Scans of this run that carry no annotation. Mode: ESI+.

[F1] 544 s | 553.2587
551.5437 | 19 / 551.4197 | 37 / 550.6300 | 26 / 528.9023 | 19 / 464.3348 | 19
436.3318 | 26 / 431.3539 | 20 / 388.2624 | 19 / 387.2749 | 62 / 386.2672 | 100
337.2719 | 23 / 337.1840 | 23 / 336.2926 | 20 / 329.2149 | 20 / 308.3014 | 22
298.2300 | 26 / 297.2277 | 57 / 295.2040 | 31 / 264.2373 | 23 / 263.2352 | 83
260.2314 | 30 / 245.2259 | 45 / 213.1650 | 19 / 199.1521 | 40 / 195.0759 | 19
187.1144 | 21 / 185.1409 | 44 / 182.1642 | 19

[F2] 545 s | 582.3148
582.3135 | 100 / 580.4183 | 2 / 580.3818 | 2 / 579.4346 | 2 / 521.3652 | 1
520.3922 | 2 / 519.4067 | 1 / 459.3856 | 1 / 423.2521 | 1 / 397.2739 | 1
348.1746 | 1 / 338.1461 | 1 / 332.3016 | 1 / 314.1378 | 1 / 313.2065 | 1
309.2972 | 1 / 309.1825 | 1 / 308.2979 | 1 / 260.0585 | 1 / 258.1307 | 2
256.1064 | 1 / 248.1064 | 1 / 244.1141 | 1 / 231.1361 | 1 / 221.1167 | 1
217.1979 | 1 / 185.1279 | 1 / 179.1389 | 1

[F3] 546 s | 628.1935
626.3361 | 16 / 625.3369 | 8 / 373.0790 | 8 / 371.1048 | 5 / 361.1758 | 7
360.0310 | 12 / 359.0256 | 22 / 358.0770 | 7 / 357.0735 | 14 / 356.0731 | 25
355.0688 | 100 / 342.0170 | 6 / 341.0196 | 14 / 301.0569 | 9 / 299.0619 | 37
287.0077 | 11 / 286.0132 | 16 / 285.0095 | 27 / 283.0504 | 5 / 281.0511 | 13
268.9761 | 7 / 266.9998 | 7 / 266.1360 | 6 / 227.0362 | 6 / 226.0442 | 13
225.0429 | 28 / 224.0679 | 14 / 223.0646 | 40

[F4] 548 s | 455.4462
453.4243 | 26 / 453.3332 | 80 / 440.4279 | 43 / 409.1330 | 24 / 402.4037 | 35
401.4091 | 56 / 395.3446 | 28 / 385.3048 | 34 / 367.3305 | 27 / 332.3013 | 23
331.3442 | 35 / 324.2744 | 25 / 303.3053 | 41 / 293.2869 | 100 / 292.1992 | 25
291.2018 | 24 / 289.2544 | 25 / 269.2285 | 24 / 256.0542 | 27 / 251.2346 | 35
233.1543 | 25 / 221.1607 | 28 / 213.1628 | 28 / 208.1427 | 25 / 207.2089 | 25
191.1795 | 30 / 181.1654 | 33 / 179.1827 | 23

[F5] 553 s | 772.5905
756.5508 | 6 / 632.5714 | 17 / 631.5680 | 19 / 603.5298 | 11 / 592.5265 | 10
576.5289 | 6 / 575.5245 | 26 / 574.5189 | 27 / 557.5111 | 8 / 556.5069 | 11
392.3487 | 6 / 380.3176 | 7 / 364.3223 | 13 / 310.2733 | 21 / 301.2909 | 13
300.2898 | 72 / 293.2650 | 12 / 292.2623 | 44 / 282.2810 | 12 / 280.2620 | 17
276.2414 | 9 / 275.2374 | 56 / 274.2535 | 28 / 262.2515 | 6 / 257.2254 | 23
247.2405 | 10 / 245.2286 | 9 / 184.0737 | 100

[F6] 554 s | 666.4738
664.5067 | 24 / 664.4515 | 25 / 634.3793 | 16 / 605.4377 | 33 / 435.2328 | 20
391.1071 | 28 / 373.1081 | 22 / 369.2954 | 34 / 353.6721 | 16 / 352.2905 | 26
351.3013 | 33 / 341.0736 | 20 / 331.2271 | 47 / 329.0778 | 16 / 317.2132 | 35
313.0771 | 18 / 301.2148 | 15 / 300.2049 | 20 / 299.2025 | 100 / 298.2730 | 21
294.2108 | 18 / 271.2069 | 71 / 271.0730 | 15 / 253.1962 | 77 / 247.1395 | 32
243.1378 | 30 / 237.2177 | 15 / 193.1196 | 21

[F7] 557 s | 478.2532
478.2525 | 100 / 476.3683 | 1 / 476.3000 | 2 / 476.2319 | 9 / 475.4059 | 1
429.3845 | 2 / 427.3586 | 2 / 386.1232 | 1 / 383.3336 | 2 / 373.3460 | 1
365.3569 | 4 / 364.3528 | 8 / 360.1457 | 1 / 358.1503 | 1 / 319.2755 | 2
309.2962 | 3 / 308.2986 | 2 / 296.1534 | 1 / 282.2886 | 1 / 273.1614 | 2
233.0793 | 2 / 201.1138 | 1 / 200.1166 | 2 / 199.1574 | 2 / 199.1198 | 1
198.1860 | 2 / 190.1698 | 2 / 188.1147 | 2

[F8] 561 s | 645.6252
643.4536 | 19 / 642.3175 | 6 / 595.1091 | 4 / 594.4938 | 4 / 508.3984 | 4
497.2687 | 5 / 467.4069 | 5 / 426.3471 | 5 / 406.2864 | 5 / 376.1847 | 4
363.1913 | 5 / 353.2761 | 4 / 338.3422 | 6 / 336.3237 | 7 / 335.3135 | 37
334.3073 | 100 / 322.1012 | 5 / 312.3258 | 25 / 299.2000 | 6 / 279.1223 | 5
271.0935 | 6 / 249.1593 | 5 / 241.1224 | 5 / 227.1239 | 5 / 218.1921 | 4
203.1107 | 4 / 175.0988 | 4

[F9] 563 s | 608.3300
608.3309 | 100 / 606.4331 | 4 / 605.4341 | 3 / 559.4499 | 2 / 547.4296 | 6
504.2669 | 2 / 495.2546 | 2 / 494.2447 | 5 / 434.2899 | 2 / 418.4091 | 4
417.4086 | 15 / 399.3983 | 5 / 378.1873 | 3 / 376.1704 | 2 / 374.1927 | 2
374.1562 | 2 / 364.1673 | 4 / 336.1844 | 3 / 322.1679 | 3 / 296.0764 | 2
280.2644 | 2 / 262.1207 | 2 / 257.2268 | 2 / 246.1278 | 2 / 245.1178 | 3
244.1134 | 8 / 231.1220 | 2 / 211.1500 | 3

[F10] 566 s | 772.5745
770.3499 | 6 / 769.5511 | 5 / 756.5693 | 6 / 634.5679 | 6 / 633.5667 | 16
632.5698 | 42 / 631.5641 | 94 / 614.5143 | 10 / 613.5168 | 22 / 604.5372 | 10
603.5322 | 28 / 598.4965 | 7 / 597.5006 | 6 / 577.5181 | 7 / 576.4929 | 6
575.5021 | 6 / 518.3657 | 7 / 478.1510 | 5 / 457.4426 | 7 / 432.1149 | 6
396.3467 | 7 / 353.3092 | 10 / 322.3094 | 11 / 317.2502 | 5 / 294.2788 | 5
195.0076 | 9 / 185.1296 | 7 / 184.0735 | 100

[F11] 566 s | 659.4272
657.5147 | 10 / 657.4587 | 17 / 657.3259 | 10 / 462.4582 | 8 / 426.0894 | 11
411.3274 | 9 / 410.3913 | 10 / 401.2298 | 12 / 383.1036 | 9 / 381.1226 | 42
363.1252 | 10 / 351.2516 | 11 / 339.1241 | 28 / 331.2244 | 8 / 331.0912 | 100
321.1036 | 8 / 321.0661 | 8 / 314.0821 | 16 / 313.0954 | 22 / 289.0803 | 18
286.0872 | 9 / 285.0881 | 15 / 279.2373 | 9 / 278.1031 | 10 / 235.2142 | 10
211.1123 | 8 / 203.1418 | 11 / 197.1307 | 12

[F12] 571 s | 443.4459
441.3240 | 48 / 424.3012 | 20 / 410.3158 | 14 / 399.3270 | 13 / 397.3304 | 13
363.3648 | 16 / 347.3663 | 21 / 305.3232 | 17 / 282.2426 | 14 / 282.0949 | 13
281.2860 | 16 / 280.1883 | 15 / 278.2025 | 13 / 276.1850 | 41 / 269.2224 | 14
263.1805 | 14 / 261.1571 | 23 / 249.2550 | 15 / 239.2423 | 17 / 219.2090 | 13
204.0990 | 14 / 195.1196 | 24 / 193.1940 | 17 / 189.1624 | 15 / 176.0171 | 20
175.1870 | 14 / 175.1467 | 14 / 175.0138 | 100

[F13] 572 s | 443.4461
441.3640 | 12 / 441.3221 | 20 / 428.4309 | 12 / 409.3847 | 11 / 389.4296 | 24
336.3349 | 17 / 317.2758 | 12 / 310.3069 | 14 / 305.3155 | 16 / 293.1404 | 15
281.2885 | 15 / 278.1992 | 16 / 276.1797 | 20 / 263.1831 | 26 / 257.1890 | 13
251.1070 | 12 / 235.2462 | 12 / 229.1047 | 16 / 217.0830 | 14 / 208.2130 | 18
193.1940 | 13 / 193.1049 | 13 / 192.1929 | 15 / 191.1270 | 12 / 189.1240 | 11
185.0813 | 16 / 179.1752 | 12 / 175.0160 | 100

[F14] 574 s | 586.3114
584.4889 | 9 / 584.3311 | 100 / 583.3801 | 7 / 583.3175 | 39 / 566.3966 | 9
554.4634 | 12 / 538.3997 | 10 / 468.2267 | 7 / 420.2052 | 34 / 418.3049 | 8
364.1900 | 7 / 345.2163 | 6 / 344.2107 | 21 / 343.2062 | 81 / 290.0544 | 6
279.2583 | 7 / 266.1608 | 19 / 265.1607 | 60 / 264.1205 | 10 / 257.1183 | 7
256.1178 | 9 / 245.1140 | 31 / 244.1128 | 88 / 213.0749 | 14 / 205.1590 | 7
204.0912 | 6 / 199.1535 | 7 / 193.0504 | 11

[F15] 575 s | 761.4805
761.4803 | 100 / 759.5491 | 3 / 743.4692 | 6 / 701.4964 | 1 / 621.5280 | 1
619.5671 | 3 / 618.5573 | 3 / 617.5634 | 2 / 604.5401 | 2 / 602.5176 | 2
601.5217 | 3 / 591.5376 | 7 / 590.5182 | 1 / 589.5184 | 3 / 577.5170 | 1
575.5010 | 4 / 575.2830 | 1 / 476.3349 | 1 / 467.1613 | 1 / 450.3342 | 1
417.0858 | 1 / 391.2848 | 1 / 363.2587 | 1 / 247.2076 | 2 / 247.1151 | 1
227.1285 | 1 / 203.1458 | 1 / 184.0730 | 4

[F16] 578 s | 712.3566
712.3578 | 100 / 710.5551 | 1 / 710.4948 | 1 / 710.3614 | 2 / 709.4905 | 1
708.4724 | 1 / 678.9628 | 1 / 596.2960 | 3 / 583.2948 | 1 / 582.2783 | 1
575.5062 | 3 / 536.5120 | 1 / 529.3204 | 1 / 523.4738 | 1 / 491.3733 | 1
480.2384 | 1 / 478.2119 | 1 / 477.2398 | 1 / 466.2190 | 1 / 439.4358 | 1
401.2229 | 1 / 364.1772 | 1 / 361.1731 | 1 / 360.1771 | 4 / 323.1288 | 1
275.2008 | 1 / 244.1109 | 5 / 175.1462 | 1

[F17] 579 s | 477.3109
477.3092 | 54 / 475.4188 | 9 / 474.3748 | 10 / 446.3752 | 10 / 422.3375 | 8
421.3140 | 8 / 410.3206 | 11 / 373.2295 | 7 / 366.3777 | 9 / 338.1645 | 18
337.1556 | 100 / 313.2047 | 8 / 310.3112 | 12 / 307.2262 | 8 / 305.2527 | 8
284.2934 | 9 / 282.2007 | 8 / 259.2395 | 8 / 249.2560 | 10 / 241.2005 | 8
231.1244 | 9 / 227.1256 | 7 / 205.1516 | 7 / 205.1252 | 8 / 204.1775 | 7
196.9967 | 29 / 190.1360 | 8 / 179.1409 | 12

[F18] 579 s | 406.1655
366.3719 | 5 / 284.2934 | 11 / 240.1817 | 18 / 239.1796 | 100 / 184.1228 | 4
183.1170 | 34 / 169.9890 | 4 / 168.9964 | 6 / 167.9932 | 38

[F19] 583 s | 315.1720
313.3299 | 100 / 312.3194 | 81 / 298.9928 | 55 / 271.1332 | 45 / 238.1542 | 30
231.1328 | 23 / 226.0447 | 41 / 213.0193 | 44 / 192.1395 | 38 / 175.2081 | 18
175.0175 | 39

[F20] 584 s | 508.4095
508.4158 | 79 / 505.4394 | 43 / 493.3749 | 33 / 490.4642 | 46 / 447.3372 | 29
440.3896 | 46 / 417.3322 | 30 / 413.3424 | 56 / 395.2334 | 33 / 374.2441 | 79
373.2354 | 100 / 339.2901 | 31 / 307.3004 | 53 / 289.1743 | 30 / 287.8831 | 31
281.2104 | 34 / 281.1862 | 36 / 278.8727 | 31 / 274.2233 | 39 / 259.2356 | 36
256.2126 | 37 / 255.2082 | 37 / 255.0938 | 37 / 243.0529 | 30 / 209.0841 | 29
188.0448 | 31 / 187.1481 | 39 / 177.0482 | 35

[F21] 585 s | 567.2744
565.4073 | 21 / 565.3500 | 14 / 564.4297 | 12 / 564.3605 | 18 / 550.4868 | 16
533.4135 | 11 / 401.2884 | 11 / 400.2901 | 60 / 398.3227 | 17 / 375.2583 | 30
327.3330 | 12 / 311.3145 | 24 / 311.1653 | 17 / 310.3082 | 100 / 309.3287 | 11
299.3013 | 12 / 284.2939 | 16 / 283.2799 | 26 / 282.2783 | 87 / 282.1906 | 12
281.2944 | 15 / 276.2280 | 12 / 253.2148 | 13 / 245.2258 | 15 / 235.2047 | 20
217.1988 | 19 / 193.1946 | 14 / 175.0173 | 14

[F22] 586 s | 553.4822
538.4553 | 17 / 505.4046 | 12 / 439.2260 | 13 / 426.3356 | 13 / 425.3779 | 14
314.1620 | 12 / 299.2930 | 14 / 297.1880 | 20 / 266.1971 | 19 / 253.2181 | 36
249.1265 | 15 / 244.1424 | 16 / 242.1029 | 54 / 239.2009 | 12 / 235.2060 | 19
224.0944 | 22 / 217.1940 | 29 / 211.0803 | 42 / 210.0756 | 100 / 207.0644 | 15
201.1614 | 20 / 201.1220 | 12 / 200.1282 | 13 / 196.0920 | 16 / 192.0903 | 16
191.0577 | 12 / 182.0796 | 44 / 181.1008 | 20

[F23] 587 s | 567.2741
565.4114 | 68 / 564.5460 | 12 / 550.4786 | 16 / 548.4929 | 14 / 532.4346 | 14
463.3394 | 21 / 407.1800 | 14 / 401.2959 | 28 / 400.2905 | 36 / 398.3218 | 26
311.3103 | 11 / 311.1654 | 12 / 310.3105 | 100 / 308.2935 | 28 / 299.3035 | 16
283.2831 | 26 / 282.2800 | 95 / 281.2968 | 12 / 268.2259 | 14 / 267.1803 | 13
265.1984 | 15 / 251.1648 | 12 / 245.2269 | 57 / 243.0945 | 13 / 235.2042 | 14
216.1453 | 14 / 177.1467 | 12 / 175.0160 | 12

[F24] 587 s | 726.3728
726.3719 | 100 / 724.5246 | 2 / 724.3831 | 9 / 724.3384 | 5 / 722.5121 | 2
611.3129 | 2 / 610.3139 | 3 / 596.2988 | 2 / 589.5189 | 13 / 585.4869 | 2
575.4960 | 2 / 496.2351 | 2 / 495.2278 | 2 / 494.2517 | 4 / 476.2396 | 4
467.3666 | 2 / 464.2372 | 2 / 448.2092 | 2 / 364.1727 | 3 / 363.1912 | 2
360.1704 | 3 / 276.2697 | 2 / 262.1317 | 2 / 249.1159 | 2 / 244.1117 | 8
231.1205 | 3 / 225.1132 | 2 / 223.1007 | 2

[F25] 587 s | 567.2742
565.5528 | 13 / 565.4043 | 77 / 564.5469 | 12 / 564.3865 | 16 / 550.4980 | 22
527.3988 | 11 / 419.3577 | 11 / 411.3562 | 18 / 401.2899 | 14 / 400.2878 | 41
398.3312 | 25 / 313.1763 | 12 / 311.3289 | 19 / 310.3114 | 100 / 309.3242 | 12
299.3118 | 16 / 285.1536 | 17 / 283.2815 | 21 / 282.2784 | 91 / 281.2940 | 12
265.2412 | 13 / 264.2379 | 14 / 263.2368 | 23 / 256.2730 | 11 / 253.2025 | 11
246.2379 | 15 / 181.1105 | 11 / 179.0888 | 11

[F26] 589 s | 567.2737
565.3939 | 16 / 564.4418 | 24 / 533.4262 | 58 / 519.4892 | 24 / 508.3103 | 12
501.4808 | 15 / 401.2883 | 29 / 400.2865 | 90 / 398.3217 | 16 / 377.3557 | 13
344.2234 | 13 / 313.1792 | 45 / 311.3086 | 15 / 310.3131 | 100 / 309.3289 | 14
299.3036 | 16 / 285.1515 | 51 / 283.2818 | 34 / 282.2795 | 98 / 276.2300 | 16
263.2413 | 56 / 261.2170 | 15 / 245.2265 | 60 / 239.1963 | 14 / 239.1513 | 16
229.1189 | 19 / 217.1942 | 20 / 175.0227 | 14

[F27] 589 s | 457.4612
455.4175 | 18 / 455.3347 | 63 / 442.4037 | 16 / 421.4464 | 31 / 395.3682 | 15
394.3623 | 14 / 392.3483 | 14 / 383.3277 | 16 / 367.3030 | 15 / 350.3613 | 22
347.3631 | 18 / 315.2712 | 19 / 292.2162 | 52 / 291.2097 | 24 / 290.2004 | 90
289.1944 | 23 / 288.8700 | 14 / 276.1812 | 16 / 263.1768 | 12 / 235.1514 | 19
213.1595 | 16 / 207.1108 | 15 / 188.0743 | 27 / 176.0503 | 14 / 176.0254 | 19
175.0159 | 100 / 173.1354 | 13 / 173.0994 | 14

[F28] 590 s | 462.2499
460.4160 | 6 / 460.3160 | 5 / 459.4799 | 4 / 459.3517 | 12 / 431.2422 | 5
412.3177 | 4 / 354.3788 | 4 / 317.2265 | 4 / 298.2220 | 5 / 294.2368 | 6
293.2173 | 6 / 292.2218 | 4 / 263.2385 | 20 / 250.1588 | 4 / 245.2267 | 15
219.2111 | 11 / 217.0544 | 5 / 204.1092 | 6 / 203.1089 | 16 / 191.1784 | 5
191.1059 | 5 / 189.0897 | 5 / 169.9882 | 7 / 168.9953 | 9 / 167.9929 | 100

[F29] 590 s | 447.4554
445.4530 | 56 / 445.3519 | 100 / 428.4262 | 18 / 417.3751 | 43 / 393.3491 | 18
389.3379 | 19 / 385.3596 | 19 / 383.3647 | 17 / 367.3063 | 22 / 347.2756 | 21
339.3034 | 32 / 320.2948 | 19 / 319.2976 | 60 / 283.2342 | 17 / 280.2179 | 58
279.2072 | 28 / 278.1950 | 44 / 263.2137 | 21 / 237.1708 | 18 / 224.1568 | 31
221.1389 | 20 / 217.2041 | 25 / 213.1837 | 20 / 209.1279 | 48 / 197.1159 | 17
194.1086 | 18 / 193.1191 | 35 / 179.1039 | 25

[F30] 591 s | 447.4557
445.4578 | 74 / 445.3515 | 62 / 445.2399 | 29 / 445.1772 | 19 / 444.4667 | 19
444.3680 | 21 / 428.4232 | 40 / 426.4069 | 23 / 418.3828 | 24 / 399.3587 | 21
370.3511 | 25 / 305.0454 | 20 / 280.3009 | 21 / 280.2679 | 22 / 280.2162 | 34
279.2058 | 100 / 278.1999 | 21 / 265.1948 | 28 / 265.0983 | 18 / 264.2801 | 18
248.2443 | 22 / 237.1639 | 40 / 227.1782 | 21 / 219.2083 | 52 / 217.1030 | 30
205.0950 | 20 / 195.1148 | 28 / 191.1837 | 18

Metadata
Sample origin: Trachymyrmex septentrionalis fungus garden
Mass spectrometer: maXis
Sample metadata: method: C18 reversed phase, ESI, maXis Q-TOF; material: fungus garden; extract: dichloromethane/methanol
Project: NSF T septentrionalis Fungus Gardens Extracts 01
